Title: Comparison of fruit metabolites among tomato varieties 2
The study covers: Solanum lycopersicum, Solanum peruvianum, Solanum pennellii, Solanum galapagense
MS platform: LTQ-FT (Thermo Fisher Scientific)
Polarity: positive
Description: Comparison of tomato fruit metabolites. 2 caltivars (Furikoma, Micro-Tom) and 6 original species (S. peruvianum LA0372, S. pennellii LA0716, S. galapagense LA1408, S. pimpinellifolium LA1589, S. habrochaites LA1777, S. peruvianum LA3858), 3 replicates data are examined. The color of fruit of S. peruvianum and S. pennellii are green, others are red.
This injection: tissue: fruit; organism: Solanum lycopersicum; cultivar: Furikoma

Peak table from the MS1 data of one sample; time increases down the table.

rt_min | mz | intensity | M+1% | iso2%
1.77 | 309.998 | 4.8e5 | - | -
1.77 | 265.954 | 6.2e4 | 10 | 92
1.77 | 376.041 | 4.4e4 | - | -
1.79 | 308.001 | 4.9e5 | - | -
1.82 | 609.287 | 9.4e5 | 38 | 1
1.82 | 310.000 | 3.9e5 | 15 | 36
1.82 | 818.419 | 5.7e4 | 40 | -
1.84 | 810.419 | 8.5e5 | 86 | -
1.84 | 235.181 | 2.5e5 | 13 | -
1.84 | 267.951 | 6.2e4 | - | -
1.87 | 810.381 | 6.5e4 | 60 | -
2.06 | 265.954 | 4.5e4 | - | -
2.15 | 610.291 | 2.2e5 | - | -
2.20 | 308.001 | 3.9e5 | 11 | -
2.20 | 267.952 | 4.6e4 | - | -
2.28 | 311.996 | 6.8e4 | - | -
2.34 | 376.039 | 4.3e4 | - | -
2.54 | 311.996 | 7.2e4 | - | -
2.62 | 235.181 | 1.7e5 | 15 | -
2.65 | 265.954 | 4.8e4 | - | -
2.65 | 376.040 | 4.6e4 | - | -
2.76 | 235.181 | 2.2e5 | - | -
2.76 | 267.951 | 4.3e4 | - | -
2.76 | 309.005 | 4.3e4 | - | -
2.81 | 311.996 | 9.3e4 | 10 | -
3.06 | 235.181 | 2.1e5 | - | -
3.06 | 378.036 | 5.0e4 | - | -
3.06 | 267.951 | 4.3e4 | - | -
3.06 | 311.002 | 3.9e4 | - | -
3.14 | 311.002 | 3.8e4 | - | -
3.22 | 311.996 | 7.8e4 | - | -
3.33 | 310.000 | 2.5e5 | - | -
3.36 | 811.422 | 2.8e5 | - | -
3.36 | 378.036 | 4.2e4 | - | -
3.36 | 309.005 | 4.0e4 | - | -
3.39 | 235.181 | 1.9e5 | - | -
3.56 | 310.000 | 2.5e5 | 15 | 40
3.58 | 235.181 | 1.8e5 | - | -
3.64 | 267.952 | 3.8e4 | - | -
3.69 | 308.003 | 2.6e5 | - | -
3.69 | 310.000 | 2.6e5 | - | -
3.69 | 610.291 | 2.4e5 | - | -
3.69 | 235.182 | 1.4e5 | - | -
3.69 | 311.997 | 8.1e4 | - | -
3.72 | 267.952 | 3.8e4 | - | -
3.75 | 265.954 | 4.4e4 | - | -
3.86 | 235.181 | 2.0e5 | 12 | -
4.06 | 235.181 | 2.0e5 | 14 | -
4.06 | 376.039 | 4.8e4 | - | -
4.06 | 311.002 | 3.8e4 | - | -
4.14 | 265.954 | 4.9e4 | - | -
4.23 | 610.275 | 6.9e4 | - | -
4.23 | 267.952 | 4.5e4 | - | -
4.31 | 609.282 | 1.4e6 | 31 | -
4.31 | 810.420 | 6.4e5 | - | -
4.31 | 308.001 | 4.8e5 | 11 | -
4.31 | 235.181 | 2.4e5 | 15 | -
4.31 | 311.995 | 1.5e5 | - | -
4.31 | 810.400 | 1.2e5 | 88 | -
4.31 | 1101.708 | 6.3e4 | - | -
4.31 | 311.002 | 5.5e4 | - | -
4.31 | 553.263 | 5.3e4 | 62 | -
4.31 | 818.419 | 5.0e4 | - | -
4.34 | 265.954 | 6.3e4 | 10 | 75
4.34 | 376.039 | 5.9e4 | 13 | -
4.34 | 1217.561 | 4.3e4 | 82 | 27
4.42 | 378.037 | 4.2e4 | - | -
4.53 | 810.429 | 4.3e5 | - | -
4.53 | 308.003 | 2.9e5 | - | -
4.53 | 310.000 | 2.8e5 | - | -
4.53 | 610.291 | 2.5e5 | - | -
4.53 | 311.997 | 8.6e4 | - | -
4.58 | 235.181 | 1.8e5 | - | -
4.70 | 311.997 | 7.4e4 | - | -
4.78 | 235.181 | 1.9e5 | 16 | -
4.78 | 307.998 | 4.4e4 | - | -
4.86 | 267.952 | 4.0e4 | - | -
4.98 | 235.181 | 1.7e5 | 15 | -
5.06 | 609.287 | 6.2e5 | 37 | 2
5.06 | 308.003 | 2.5e5 | - | -
5.06 | 310.000 | 2.5e5 | - | -
5.21 | 235.181 | 1.8e5 | - | -
5.27 | 267.951 | 4.1e4 | - | -
5.30 | 309.995 | 4.6e4 | - | -
5.33 | 235.181 | 2.0e5 | - | -
5.57 | 609.262 | 1.1e5 | - | -
5.57 | 265.954 | 5.5e4 | 11 | 10
5.57 | 309.005 | 4.7e4 | - | -
5.57 | 1217.558 | 4.0e4 | - | -
5.61 | 235.181 | 2.0e5 | - | -
5.73 | 235.181 | 2.2e5 | 12 | -
5.73 | 311.996 | 1.2e5 | - | -
5.73 | 265.955 | 5.8e4 | - | -
5.73 | 311.002 | 4.8e4 | - | -
5.79 | 376.038 | 4.6e4 | - | -
5.97 | 810.417 | 6.9e5 | 85 | -
5.97 | 308.001 | 4.3e5 | 13 | 100
5.97 | 610.285 | 4.3e5 | - | -
5.97 | 235.181 | 2.4e5 | 14 | -
5.97 | 311.995 | 1.6e5 | 11 | 10
5.97 | 810.400 | 1.3e5 | 61 | -
5.97 | 610.275 | 8.5e4 | - | -
5.97 | 1101.698 | 6.6e4 | 63 | 24
5.97 | 265.955 | 6.4e4 | - | -
5.97 | 267.951 | 5.0e4 | - | -
5.97 | 553.262 | 4.7e4 | 73 | -
5.97 | 818.416 | 4.6e4 | 80 | -
6.06 | 265.954 | 5.5e4 | - | -
6.15 | 609.291 | 1.5e6 | 39 | -
6.15 | 235.182 | 7.6e5 | - | -
6.15 | 810.439 | 5.2e5 | 87 | -
6.15 | 380.038 | 1.4e5 | - | -
6.15 | 377.044 | 7.9e4 | - | -
6.21 | 325.112 | 5.7e6 | 12 | 2
6.21 | 650.223 | 1.4e5 | - | -
6.21 | 811.273 | 4.5e4 | - | -
6.24 | 487.166 | 1.8e5 | 15 | -
6.24 | 325.118 | 1.5e5 | 15 | 83
6.24 | 667.230 | 8.9e4 | 22 | -
6.24 | 505.177 | 6.8e4 | 25 | -
6.24 | 326.120 | 5.5e4 | - | -
6.24 | 361.134 | 4.7e4 | - | -
6.27 | 204.087 | 4.2e4 | - | -
6.33 | 235.181 | 1.6e5 | - | -
6.33 | 249.206 | 4.6e4 | - | -
6.44 | 380.032 | 8.8e4 | - | -
6.55 | 458.186 | 2.2e5 | 21 | -
6.55 | 490.176 | 5.4e4 | 21 | -
6.55 | 364.269 | 4.1e4 | - | -
6.59 | 685.239 | 2.0e5 | 33 | -
6.59 | 1027.354 | 1.3e5 | 39 | 15
6.59 | 702.265 | 1.0e5 | 29 | -
6.59 | 343.123 | 9.7e4 | 15 | -
6.59 | 269.087 | 6.2e4 | - | -
6.59 | 505.176 | 5.0e4 | - | -
6.59 | 1369.468 | 4.8e4 | 72 | -
6.59 | 523.186 | 4.7e4 | - | -
6.59 | 1044.381 | 3.9e4 | 54 | -
6.62 | 235.180 | 1.6e5 | - | -
6.62 | 360.150 | 1.4e5 | 10 | -
6.62 | 381.079 | 7.0e4 | 12 | -
6.62 | 249.206 | 4.6e4 | 18 | -
6.62 | 723.195 | 3.9e4 | 41 | -
6.74 | 677.179 | 5.7e4 | - | -
6.77 | 335.064 | 1.5e5 | - | -
6.77 | 593.192 | 1.0e5 | 25 | -
7.06 | 249.206 | 5.6e4 | - | -
7.17 | 244.093 | 1.2e6 | 8 | -
7.17 | 256.081 | 1.4e5 | - | -
7.19 | 244.093 | 9.2e5 | 11 | -
7.19 | 348.070 | 8.8e5 | - | -
7.19 | 376.039 | 2.6e5 | - | -
7.30 | 366.284 | 4.1e4 | - | -
7.42 | 379.038 | 4.9e4 | - | -
7.55 | 235.180 | 2.0e5 | 13 | -
7.55 | 377.041 | 5.1e4 | - | -
7.58 | 249.206 | 5.3e4 | 18 | -
7.63 | 235.180 | 2.0e5 | 14 | -
7.66 | 380.032 | 9.2e4 | - | -
7.82 | 235.181 | 1.8e5 | - | -
7.82 | 308.091 | 1.7e5 | 10 | 5
8.10 | 308.091 | 1.1e5 | - | -
8.32 | 380.032 | 9.0e4 | - | -
8.35 | 249.206 | 4.2e4 | 16 | -
8.43 | 235.180 | 2.0e5 | 14 | -
8.57 | 235.181 | 2.0e5 | 17 | -
8.59 | 249.206 | 4.6e4 | - | -
8.71 | 609.271 | 6.4e4 | - | -
8.74 | 380.032 | 8.9e4 | - | -
8.74 | 379.038 | 4.5e4 | - | -
8.77 | 308.091 | 4.3e4 | - | -
8.80 | 235.180 | 1.9e5 | - | -
9.01 | 235.180 | 2.0e5 | 16 | -
9.06 | 235.181 | 1.9e5 | - | -
9.09 | 308.091 | 8.5e4 | 13 | -
9.21 | 380.032 | 8.5e4 | - | -
9.24 | 811.416 | 8.2e4 | 9 | -
9.51 | 235.180 | 2.0e5 | - | -
9.51 | 249.206 | 4.3e4 | - | -
9.60 | 380.032 | 8.7e4 | - | -
9.74 | 348.070 | 4.4e5 | - | -
9.79 | 308.091 | 2.2e6 | 10 | 4
9.79 | 500.118 | 2.2e5 | - | -
9.79 | 150.058 | 9.3e4 | - | -
9.82 | 234.061 | 4.4e4 | - | -
9.85 | 308.092 | 2.3e5 | - | -
9.85 | 235.180 | 2.0e5 | - | -
9.94 | 377.041 | 4.8e4 | - | -
10.06 | 210.061 | 8.9e4 | - | -
10.09 | 234.061 | 2.3e5 | 8 | -
10.09 | 385.061 | 8.4e4 | 18 | -
10.09 | 402.088 | 4.9e4 | - | -
10.09 | 769.115 | 4.7e4 | 25 | -
10.09 | 249.206 | 4.0e4 | - | -
10.12 | 404.034 | 4.0e4 | 25 | -
10.15 | 193.034 | 1.0e5 | - | -
10.18 | 235.180 | 1.9e5 | - | -
10.18 | 234.061 | 1.8e5 | 10 | -
10.18 | 409.019 | 5.6e4 | - | -
10.24 | 235.181 | 2.0e5 | - | -
